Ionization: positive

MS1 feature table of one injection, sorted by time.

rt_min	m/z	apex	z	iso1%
11.40	1139.434	2.1e1	-	-
11.41	1026.532	3.3e1	-	-
11.42	497.305	7.7e1	-	-
11.42	482.313	4.7e1	-	-
11.42	500.278	2.2e1	-	-
11.42	128.947	2.2e1	-	-
11.42	515.314	2.0e1	-	-
11.42	1057.574	1.4e1	-	-
11.42	334.246	7.5e1	-	-
11.42	992.594	4.7e1	-	-
11.42	561.367	4.3e1	-	-
11.42	547.356	3.1e1	1	39
11.42	1052.597	2.6e1	-	-
11.42	410.198	2.2e1	-	-
11.42	636.217	1.7e1	-	-
11.42	491.164	1.4e1	-	-
11.43	527.240	7.5e1	-	-
11.43	506.267	3.7e1	-	-
11.43	955.580	3.7e1	-	-
11.43	111.521	2.3e1	-	-
11.43	701.362	2.3e1	-	-
11.43	115.969	2.2e1	-	-
11.43	1063.447	1.7e1	-	-
11.43	112.517	1.6e1	-	-
11.44	983.536	7.5e1	-	-
11.44	275.206	3.4e1	-	-
11.44	141.958	3.0e1	-	-
11.44	563.190	3.0e1	-	-
11.44	600.172	1.4e1	-	-
11.45	1010.493	3.7e1	-	-
11.45	241.198	3.4e1	-	-
11.45	302.978	1.5e1	-	-
11.46	460.280	6.2e1	-	-
11.46	1011.502	5.8e1	-	-
11.46	538.297	4.9e1	-	-
11.46	998.629	3.2e1	-	-
11.46	956.570	1.6e1	-	-
11.46	184.987	1.5e1	-	-
11.46	532.197	1.4e1	-	-
11.46	287.126	1.4e1	-	-
11.47	259.206	7.1e1	-	-
11.47	561.186	5.6e1	-	-
11.47	529.252	4.4e1	-	-
11.47	558.171	4.2e1	-	-
11.47	1065.426	3.1e1	-	-
11.47	1075.471	2.0e1	-	-
11.47	991.493	1.5e1	-	-
11.47	282.093	1.3e1	-	-
11.48	1009.488	5.5e1	-	-
11.48	560.181	3.1e1	-	-
11.48	541.749	2.4e1	-	-
11.48	550.306	1.6e1	-	-
11.48	1000.570	1.4e1	-	-
11.48	412.213	5.3e1	-	-
11.48	482.325	3.2e1	-	-
11.48	619.246	3.1e1	-	-
11.48	413.208	3.0e1	-	-
11.48	288.630	2.5e1	-	-
11.48	500.280	2.3e1	-	-
11.48	461.281	2.1e1	-	-
11.48	577.224	2.1e1	-	-
11.48	539.751	1.9e1	-	-
11.48	143.965	1.8e1	-	-
11.48	240.099	1.6e1	-	-
11.49	542.304	6.1e1	-	-
11.49	412.206	4.8e1	-	-
11.49	1025.586	4.8e1	-	-
11.49	540.752	2.7e1	-	-
11.49	130.969	1.4e1	-	-
11.50	525.762	1.9e1	-	-
11.50	158.005	1.4e1	-	-
11.50	501.271	1.4e1	-	-
11.51	158.963	5.2e1	-	-
11.51	113.961	2.4e1	-	-
11.51	1013.527	2.3e1	1	65
11.51	548.276	1.9e1	-	-
11.52	1024.585	4.8e1	-	-
11.52	287.629	3.7e1	-	-
11.52	229.050	3.6e1	-	-
11.52	186.953	1.9e1	-	-
11.52	1047.534	1.4e1	1	100
11.53	560.184	3.3e1	-	-
11.53	241.195	3.0e1	-	-
11.53	278.621	1.6e1	-	-
11.53	112.520	1.5e1	-	-
11.53	635.198	3.8e1	-	-
11.53	1078.501	2.3e1	1	88
11.53	217.195	1.7e1	-	-
11.54	539.742	3.0e1	-	-
11.54	596.297	2.5e1	-	-
11.54	544.769	2.0e1	-	-
11.54	130.966	2.0e1	-	-
11.54	286.122	1.7e1	-	-
11.54	281.089	1.7e1	-	-
11.55	1075.491	4.9e1	1	46
11.55	1011.516	4.9e1	-	-
11.55	155.007	2.3e1	-	-
11.55	545.255	2.3e1	-	-
11.55	538.746	1.8e1	-	-
11.55	1019.560	1.4e1	-	-
